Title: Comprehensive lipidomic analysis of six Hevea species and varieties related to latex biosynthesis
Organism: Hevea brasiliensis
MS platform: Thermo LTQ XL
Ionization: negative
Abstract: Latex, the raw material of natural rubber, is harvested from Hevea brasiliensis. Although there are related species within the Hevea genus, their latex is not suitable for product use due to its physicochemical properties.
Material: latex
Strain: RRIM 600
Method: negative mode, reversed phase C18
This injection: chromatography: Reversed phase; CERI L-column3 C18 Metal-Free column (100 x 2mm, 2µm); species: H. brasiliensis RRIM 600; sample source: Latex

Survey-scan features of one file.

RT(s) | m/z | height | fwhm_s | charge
11 | 544.1 | 2.1e3 | 7 | -
14 | 250.2 | 2.4e3 | 4 | -
15 | 233.2 | 6.0e3 | 11 | -
18 | 214.9 | 2.3e3 | 12 | -
19 | 219.6 | 1.3e3 | 10 | -
20 | 1190.6 | 2.0e3 | 11 | -
20 | 502.1 | 1.6e3 | 11 | -
27 | 543.1 | 7.2e3 | 19 | 1
30 | 233.2 | 7.2e3 | 34 | -
34 | 1146.0 | 2.4e3 | 14 | -
37 | 250.1 | 3.0e3 | 18 | -
38 | 425.1 | 2.5e3 | 5 | -
38 | 214.9 | 2.3e3 | 10 | -
39 | 543.1 | 7.7e3 | 24 | -
42 | 210.9 | 3.6e3 | 44 | -
48 | 502.1 | 2.0e3 | 8 | -
51 | 1190.6 | 1.9e3 | 13 | -
52 | 298.9 | 1.9e3 | 16 | -
65 | 295.0 | 1.8e3 | 5 | -
66 | 880.4 | 2.0e3 | 17 | -
72 | 341.1 | 4.8e4 | 12 | 1
72 | 377.1 | 2.1e4 | 11 | -
72 | 501.1 | 1.3e4 | 12 | 1
72 | 379.1 | 7.3e3 | 10 | -
72 | 411.1 | 5.8e3 | 14 | -
72 | 425.1 | 4.2e3 | 21 | -
75 | 387.1 | 2.4e3 | 23 | -
81 | 880.4 | 2.1e3 | 16 | -
82 | 543.1 | 7.4e3 | 141 | -
82 | 1146.0 | 2.9e3 | 46 | -
85 | 210.9 | 2.6e3 | 8 | -
88 | 298.9 | 1.8e3 | 16 | -
90 | 544.1 | 2.3e3 | 8 | -
94 | 210.9 | 1.9e3 | 7 | -
95 | 249.1 | 1.5e4 | 81 | -
95 | 233.2 | 5.8e3 | 8 | -
98 | 250.1 | 2.1e3 | 19 | -
104 | 249.1 | 1.2e4 | 6 | -
104 | 214.9 | 3.0e3 | 9 | -
106 | 502.1 | 2.2e3 | 13 | -
